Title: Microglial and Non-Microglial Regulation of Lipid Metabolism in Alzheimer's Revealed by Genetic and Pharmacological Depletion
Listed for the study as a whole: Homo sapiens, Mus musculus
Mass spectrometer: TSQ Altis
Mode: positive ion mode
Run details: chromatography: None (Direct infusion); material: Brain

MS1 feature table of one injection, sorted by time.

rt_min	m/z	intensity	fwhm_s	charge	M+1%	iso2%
0.02	500.3	5.5e5	16	-	-	-
0.04	625.7	4.3e5	4	-	-	-
0.05	918.1	3.8e5	4	-	-	-
0.05	868.0	2.9e5	10	-	-	-
0.06	971.4	3.8e5	7	-	-	-
0.06	973.2	3.7e5	2	1	85	-
0.06	987.8	3.7e5	10	-	-	-
0.07	912.7	3.9e5	9	-	-	-
0.07	878.0	3.8e5	6	-	-	-
0.07	958.7	3.7e5	6	-	-	-
0.07	655.7	2.5e5	5	-	-	-
0.08	631.7	6.4e5	3	-	-	-
0.08	684.6	5.2e5	4	-	-	-
0.08	720.2	4.4e5	5	-	-	-
0.08	708.8	3.4e5	4	-	-	-
0.08	914.1	4.3e5	5	-	-	-
0.08	938.8	4.2e5	3	-	-	-
0.08	895.7	3.8e5	7	-	-	-
0.09	896.3	4.8e5	8	-	-	-
0.09	991.5	3.4e5	7	-	-	-
0.10	994.8	4.2e5	19	-	-	-
0.10	860.0	3.9e5	3	-	-	-
0.10	998.8	3.7e5	7	-	-	-
0.10	858.0	3.2e5	5	-	-	-
0.11	542.7	6.5e5	5	-	-	-
0.11	727.9	4.3e5	5	-	-	-
0.11	982.0	4.2e5	10	-	-	-
0.11	904.0	3.4e5	4	-	-	-
0.11	965.3	3.1e5	14	-	-	-
0.12	996.9	4.5e5	8	-	-	-
0.12	968.7	4.2e5	22	-	-	-
0.12	989.6	4.2e5	8	-	-	-
0.12	873.9	4.1e5	25	-	-	-
0.12	943.9	3.8e5	5	-	-	-
0.12	979.8	3.5e5	5	-	-	-
0.12	901.1	3.3e5	4	-	-	-
0.13	963.0	4.4e5	10	-	-	-
0.13	988.7	3.7e5	10	-	-	-
0.13	626.0	3.7e5	5	-	-	-
0.13	862.3	3.2e5	5	-	-	-
0.13	942.0	2.6e5	4	-	-	-
0.13	933.0	2.5e5	5	-	-	-
0.13	833.3	5.2e5	8	-	-	-
0.13	598.5	4.9e5	10	-	-	-
0.13	714.0	4.5e5	14	-	-	-
0.13	555.8	3.6e5	6	-	-	-
0.13	987.0	3.2e5	5	-	-	-
0.13	980.2	3.1e5	4	-	-	-
0.14	522.5	3.6e6	27	-	-	-
0.14	718.9	6.1e5	6	-	-	-
0.14	804.3	5.5e5	8	-	-	-
0.14	656.2	5.3e5	3	-	-	-
0.14	937.9	3.2e5	6	-	-	-
0.15	840.6	7.0e5	9	-	-	-
0.15	640.5	6.1e5	4	-	-	-
0.15	997.5	4.7e5	29	-	-	-
0.15	909.2	4.1e5	5	-	-	-
0.15	974.0	3.8e5	6	-	-	-
0.15	807.9	3.4e5	6	-	-	-
0.15	952.9	3.0e5	10	-	-	-
0.16	725.7	3.9e5	4	-	-	-
0.16	850.0	3.2e5	7	-	-	-
0.16	936.8	2.7e5	7	-	-	-
0.16	743.9	2.4e5	4	-	-	-
0.17	818.7	7.4e5	3	1	51	-
0.17	622.5	5.9e5	4	-	-	-
0.17	831.9	5.1e5	6	-	-	-
0.17	923.1	4.1e5	3	1	83	-
0.17	889.7	3.9e5	6	-	-	-
0.17	600.6	3.5e5	7	-	-	-
0.18	583.5	8.9e5	3	-	-	-
0.18	578.9	8.5e5	7	-	-	-
0.18	566.5	6.6e5	5	-	-	-
0.18	558.3	5.7e5	18	-	-	-
0.18	674.0	5.2e5	5	-	-	-
0.18	951.4	4.4e5	17	-	-	-
0.18	989.2	4.2e5	9	-	-	-
0.18	968.2	4.0e5	8	-	-	-
0.18	898.8	3.5e5	5	-	-	-
0.18	700.7	6.7e5	4	-	-	-
0.18	917.8	4.6e5	17	-	-	-
0.18	757.2	4.2e5	5	-	-	-
0.18	927.9	4.0e5	10	-	-	-
0.19	787.5	9.9e5	16	-	-	-
0.19	593.6	6.9e5	3	-	-	-
0.19	672.5	6.0e5	17	-	-	-
0.19	831.0	5.4e5	12	-	-	-
0.19	699.7	5.3e5	3	-	-	-
0.19	648.4	5.1e5	31	-	-	-
0.19	629.9	4.8e5	7	-	-	-
0.19	853.9	4.7e5	8	-	-	-
0.19	908.4	4.3e5	14	-	-	-
0.19	915.0	4.2e5	5	-	-	-
0.19	900.5	4.1e5	29	-	-	-
0.19	984.5	3.8e5	13	-	-	-
0.19	870.1	3.7e5	8	-	-	-
0.19	938.4	3.3e5	6	-	-	-
0.19	964.7	3.0e5	3	-	-	-
0.19	728.0	2.7e5	5	-	-	-
0.20	928.6	5.0e5	28	-	-	-
0.20	744.9	4.7e5	7	-	-	-
0.20	859.8	4.6e5	4	-	-	-
0.20	989.8	4.5e5	18	-	-	-
0.20	976.3	4.2e5	13	-	-	-
0.20	611.9	3.9e5	7	-	-	-
0.20	933.6	3.9e5	29	-	-	-
0.20	906.9	3.6e5	8	-	-	-
0.20	986.4	3.4e5	13	1	99	-
0.21	679.5	1.0e6	6	-	-	-
0.21	686.8	7.3e5	3	-	-	-
0.21	581.3	5.5e5	23	-	-	-
0.21	721.7	5.3e5	4	-	-	-
0.21	917.0	4.4e5	5	-	-	-
0.21	905.4	4.0e5	6	-	-	-
0.21	993.6	3.7e5	7	-	-	-
0.21	776.8	3.2e5	8	-	-	-
0.21	927.1	3.1e5	16	-	-	-
0.21	986.1	2.5e5	5	-	-	-
0.22	550.5	2.2e7	26	1	51	-
0.22	822.4	6.4e5	23	-	-	-
0.22	586.8	5.6e5	11	-	-	-
0.22	698.8	4.7e5	5	-	-	-
0.22	935.0	4.3e5	23	-	-	-
0.22	941.7	4.1e5	21	-	-	-
0.23	931.2	5.8e5	6	-	-	-
0.23	748.5	5.7e5	20	-	-	-
0.23	897.3	5.0e5	15	-	-	-
0.23	762.0	4.8e5	4	-	-	-
0.23	893.7	4.5e5	12	-	-	-
0.23	643.0	4.3e5	7	-	-	-
0.23	852.2	4.1e5	11	-	-	-
0.23	708.0	4.0e5	14	-	-	-
0.23	876.1	3.6e5	7	-	-	-
0.23	995.2	2.4e5	3	-	-	-
0.23	725.7	6.3e5	3	-	-	-
0.23	714.9	4.8e5	5	-	-	-
0.23	892.8	4.4e5	9	-	-	-
0.23	985.6	4.2e5	27	1	78	-
0.23	991.6	3.4e5	12	-	-	-
0.23	889.7	3.4e5	2	-	-	-
0.23	988.4	3.3e5	4	-	-	-
0.24	937.3	5.0e5	10	-	-	-
0.24	967.6	4.3e5	6	-	-	-
0.24	908.9	3.6e5	3	-	-	-
0.24	970.0	3.4e5	5	-	-	-
0.25	841.4	6.6e5	7	-	-	-
0.25	785.5	6.4e5	20	-	-	-
0.25	987.9	5.4e5	5	-	-	-
0.25	732.7	4.7e5	8	-	-	-
0.25	960.8	4.3e5	5	-	-	-
0.25	708.7	4.0e5	4	-	-	-
0.25	992.0	3.7e5	5	-	-	-
0.25	891.8	3.5e5	4	-	-	-
0.25	912.0	3.1e5	9	-	-	-
0.25	837.0	3.1e5	4	-	-	-
0.26	857.7	5.5e5	17	-	-	-
0.26	611.0	3.9e5	3	-	-	-
0.26	893.4	3.9e5	17	-	-	-
0.27	881.6	9.8e5	2	-	-	-
0.27	879.0	4.8e5	12	-	-	-
0.27	786.9	4.1e5	5	-	-	-
0.27	899.2	4.0e5	18	-	-	-
0.27	995.8	3.5e5	6	-	-	-
0.28	876.6	6.2e5	25	-	-	-
0.28	863.8	5.1e5	14	-	-	-
0.28	903.9	4.7e5	8	-	-	-
0.28	638.5	4.6e5	10	-	-	-
0.28	887.6	4.6e5	27	-	-	-
0.28	974.6	4.5e5	16	-	-	-
0.28	820.0	4.1e5	13	-	-	-
0.28	972.4	4.0e5	16	-	-	-
0.28	978.7	3.9e5	12	-	-	-
0.28	747.1	8.6e5	4	-	-	-
0.28	757.3	5.3e5	4	-	-	-
0.28	835.2	5.0e5	4	-	-	-
0.28	676.9	4.7e5	10	-	-	-
0.28	885.5	4.1e5	16	-	-	-
0.28	924.3	3.3e5	5	-	-	-
0.28	639.8	2.8e5	4	-	-	-
0.29	915.9	4.6e5	7	-	-	-
0.29	861.4	4.1e5	19	-	-	-
0.29	608.7	3.4e5	5	-	-	-
0.30	633.6	1.2e6	2	-	-	-
0.30	632.7	6.8e5	4	-	-	-
0.30	664.6	5.2e5	5	-	-	-
0.30	851.9	5.1e5	12	-	-	-
0.30	599.7	4.2e5	9	-	-	-
0.30	581.6	3.8e5	7	-	-	-
0.30	656.8	2.9e5	6	-	-	-
0.31	541.3	7.3e5	18	-	-	-
0.31	913.3	4.4e5	17	-	-	-
0.31	612.5	4.4e5	18	-	-	-
0.31	988.7	4.3e5	15	-	-	-
0.31	938.6	4.2e5	15	-	-	-
0.31	890.3	3.8e5	15	-	-	-
0.31	954.9	3.5e5	6	-	-	-
0.31	990.6	3.4e5	15	-	-	-
0.31	950.3	2.9e5	7	-	-	-
0.32	614.7	6.1e5	3	-	-	-
0.32	684.9	5.8e5	9	-	-	-
0.32	748.9	4.5e5	11	-	-	-
0.32	979.7	3.9e5	16	-	-	-
0.32	987.6	3.7e5	14	-	-	-
0.32	995.4	3.7e5	4	-	-	-
0.32	895.8	3.6e5	11	-	-	-
0.32	984.9	3.3e5	8	-	-	-
0.33	629.7	6.7e5	4	-	-	-
0.33	610.4	5.9e5	16	-	-	-
0.33	844.1	5.0e5	5	1	69	-
0.33	936.7	4.5e5	14	-	-	-
0.33	953.1	4.3e5	10	1	78	-
0.33	893.9	3.7e5	8	-	-	-
0.33	577.3	8.6e5	9	-	-	-
0.33	691.4	8.1e5	13	-	-	-
0.33	841.5	7.0e5	13	-	-	-
0.33	910.4	5.3e5	12	-	-	-
0.33	830.0	4.3e5	13	-	-	-
0.33	873.0	3.7e5	9	-	-	-
0.33	986.3	3.3e5	16	-	-	-
0.33	907.0	3.1e5	3	-	-	-
0.33	993.9	3.0e5	5	-	-	-
0.34	511.2	6.0e5	17	-	-	-
0.34	661.7	5.2e5	4	-	-	-
0.34	962.0	5.1e5	4	-	-	-
0.34	921.5	4.7e5	22	-	-	-
0.34	981.5	4.5e5	20	-	-	-
0.34	915.1	4.0e5	5	-	-	-
0.34	980.2	3.7e5	5	-	-	-
0.34	969.8	3.6e5	5	-	-	-
0.34	746.0	3.6e5	5	-	-	-
0.34	716.0	3.6e5	4	-	-	-
0.35	676.4	9.4e5	3	-	-	-
0.35	849.7	5.5e5	5	-	-	-
0.35	860.0	4.7e5	7	-	-	-
0.35	655.1	4.4e5	6	-	-	-
0.35	772.9	4.4e5	5	-	-	-
0.35	717.9	4.3e5	6	-	-	-
0.35	960.6	4.2e5	11	-	-	-
0.35	628.7	4.2e5	8	-	-	-
0.35	902.4	4.1e5	10	-	-	-
0.35	870.3	4.0e5	9	-	-	-
0.35	858.7	3.9e5	5	-	-	-
0.36	961.5	6.8e5	8	-	-	-
0.36	883.6	6.4e5	21	-	-	-
0.36	554.5	5.1e5	5	-	-	-
0.36	728.1	4.5e5	4	-	-	-
0.36	640.9	4.2e5	12	-	-	-
0.36	983.4	4.1e5	14	-	-	-
0.36	887.2	4.1e5	6	-	-	-
0.36	534.7	4.0e5	8	-	-	-
0.36	698.1	3.5e5	7	-	-	-
0.36	990.2	3.0e5	4	-	-	-
0.37	687.2	6.2e5	9	-	-	-
0.37	878.6	4.8e5	12	-	-	-
0.37	603.1	4.7e5	3	-	-	-
0.37	826.1	4.6e5	8	-	-	-
0.37	838.9	4.5e5	5	-	-	-
0.37	618.9	4.5e5	8	-	-	-
0.37	955.6	4.4e5	22	-	-	-
0.37	923.9	4.1e5	6	-	-	-
0.37	940.8	3.6e5	13	-	-	-
0.37	916.0	2.3e5	3	-	-	-
0.38	711.0	8.0e5	2	-	-	-
0.38	763.2	5.9e5	8	-	-	-
0.38	760.2	5.0e5	9	-	-	-
0.38	831.7	4.6e5	11	-	-	-
0.38	672.9	4.4e5	4	-	-	-
0.38	974.2	3.9e5	14	1	68	-
0.38	965.4	3.8e5	11	-	-	-
0.38	665.4	6.0e5	10	-	-	-
0.38	945.0	4.5e5	4	-	-	-
0.38	626.7	3.9e5	14	-	-	-
0.38	907.7	3.8e5	13	-	-	-
0.38	889.7	3.7e5	7	-	-	-
0.38	893.0	3.7e5	5	-	-	-
0.38	992.4	3.6e5	23	-	-	-
0.38	920.3	3.4e5	4	-	-	-
0.38	984.7	3.3e5	9	-	-	-
0.38	977.0	2.9e5	6	-	-	-
0.38	997.1	2.8e5	4	-	-	-
0.39	685.7	6.7e5	4	-	-	-
0.39	830.7	5.3e5	13	-	-	-
0.39	982.6	4.1e5	15	-	-	-
0.39	868.7	4.0e5	19	-	-	-
0.39	978.4	3.8e5	13	1	87	-
0.39	908.8	3.7e5	14	-	-	-
0.40	723.5	7.5e5	12	-	-	-
0.40	811.5	6.2e5	17	-	-	-
0.40	943.7	6.0e5	19	-	-	-
0.40	580.8	4.9e5	11	-	-	-
0.40	848.8	4.8e5	5	-	-	-
0.40	644.5	4.7e5	8	-	-	-
0.40	883.1	4.0e5	11	-	-	-
0.40	507.5	2.6e5	6	-	-	-
0.41	927.8	4.8e5	13	1	87	-
0.41	933.2	4.4e5	4	-	-	-
0.41	747.8	4.0e5	6	-	-	-
0.41	568.1	4.0e5	12	-	-	-
0.42	699.6	6.6e5	11	-	-	-
0.42	716.0	5.0e5	7	-	-	-
0.42	915.5	4.9e5	17	1	82	-
0.42	728.6	4.7e5	15	-	-	-
0.42	877.2	4.4e5	23	1	78	-
0.42	966.3	4.3e5	10	1	96	-
0.42	864.0	3.9e5	6	-	-	-
0.42	579.7	3.4e5	3	-	-	-
0.42	881.1	3.4e5	8	-	-	-
0.42	902.8	3.2e5	6	-	-	-
0.43	635.3	8.7e5	8	-	-	-
0.43	749.5	6.8e5	10	-	-	-
0.43	828.5	6.1e5	7	-	-	-
0.43	921.5	5.0e5	7	-	-	-
0.43	977.9	5.0e5	4	-	-	-
0.43	625.5	4.9e5	6	-	-	-
0.43	823.2	4.2e5	5	-	-	-
0.43	874.7	4.2e5	9	-	-	-
0.43	951.6	4.1e5	6	-	-	-
0.43	824.7	4.1e5	7	-	-	-
0.43	966.7	3.5e5	5	-	-	-
0.43	869.9	3.4e5	9	-	-	-
0.43	950.4	3.4e5	8	-	-	-
0.43	871.1	3.3e5	7	-	-	-
0.43	779.5	9.4e5	6	-	-	-
0.43	627.3	8.7e5	10	1	62	-
0.43	764.9	7.2e5	4	-	-	-
0.43	630.3	6.5e5	17	-	-	-
0.43	687.3	6.4e5	5	-	-	-
0.43	591.1	6.3e5	6	-	-	-
0.43	616.5	6.2e5	10	-	-	-
0.43	528.1	5.1e5	11	-	-	-
0.43	598.3	5.0e5	15	-	-	-
0.43	670.7	4.7e5	5	-	-	-
0.43	888.8	4.4e5	9	-	-	-
0.43	886.0	4.4e5	5	-	-	-
0.43	927.3	4.3e5	6	-	-	-
0.43	634.8	4.0e5	4	-	-	-
0.43	973.6	4.0e5	26	-	-	-
0.43	917.4	3.9e5	7	-	-	-
0.43	876.4	3.7e5	8	-	-	-
0.43	612.2	3.6e5	8	-	-	-
0.43	986.8	3.4e5	13	-	-	-
0.43	910.7	3.4e5	5	-	-	-
0.44	715.3	9.9e5	5	-	-	-
0.44	739.5	9.5e5	26	-	-	-
0.44	834.7	8.1e5	11	-	-	-
0.44	689.4	7.5e5	7	-	-	-
0.44	752.9	5.8e5	4	-	-	-
0.44	718.5	5.1e5	18	-	-	-
0.44	833.2	5.1e5	10	-	-	-
0.44	731.9	4.9e5	5	-	-	-
0.44	748.2	4.9e5	4	-	-	-
0.44	996.2	4.7e5	9	-	-	-
0.44	839.3	4.7e5	6	-	-	-
0.44	954.8	4.6e5	4	-	-	-
0.44	664.2	4.3e5	5	-	-	-
0.44	584.7	3.9e5	4	-	-	-
0.44	728.2	3.9e5	3	-	-	-
0.44	956.4	3.9e5	7	-	-	-
0.44	900.0	3.7e5	9	-	-	-
0.44	959.2	3.5e5	5	-	-	-
0.44	889.4	3.5e5	8	-	-	-
0.45	643.5	7.0e5	8	-	-	-
0.45	827.3	5.7e5	4	-	-	-
0.45	623.0	5.0e5	4	-	-	-
0.45	665.0	4.6e5	4	-	-	-
0.45	923.7	4.4e5	7	-	-	-
0.45	862.5	4.3e5	17	-	-	-
0.45	955.4	3.9e5	6	-	-	-
0.45	904.1	3.8e5	5	-	-	-
0.45	939.6	3.8e5	6	-	-	-
0.45	719.8	3.8e5	6	-	-	-
0.46	754.7	6.3e5	5	-	-	-
0.46	819.6	5.0e5	7	-	-	-
0.46	758.1	4.9e5	5	-	-	-
0.46	708.3	4.8e5	5	-	-	-
0.46	845.2	4.1e5	4	-	-	-
0.46	932.7	4.0e5	5	-	-	-
0.46	998.7	3.7e5	15	-	-	-
0.46	889.9	3.3e5	7	-	-	-
0.46	992.2	3.3e5	7	-	-	-
0.46	969.7	2.7e5	6	-	-	-
0.47	777.6	5.9e5	8	-	-	-
0.47	710.5	5.9e5	6	-	-	-
0.47	587.3	5.8e5	5	-	-	-
0.47	729.1	4.7e5	7	-	-	-
0.47	585.6	3.8e5	5	-	-	-
0.47	824.1	3.5e5	4	-	-	-
0.47	743.0	3.4e5	4	-	-	-
0.47	994.6	3.4e5	6	-	-	-
0.47	993.6	3.3e5	4	-	-	-
0.47	901.1	2.3e5	3	-	-	-
0.48	839.7	7.4e5	5	-	-	-
0.48	837.6	5.8e5	13	-	-	-
0.48	662.9	5.0e5	6	-	-	-
0.48	823.6	4.9e5	7	-	-	-
0.48	759.6	4.9e5	7	-	-	-
0.48	656.3	4.8e5	9	-	-	-
0.48	830.4	4.5e5	7	-	-	-
0.48	982.0	4.2e5	5	-	-	-
0.48	971.8	4.0e5	5	-	-	-
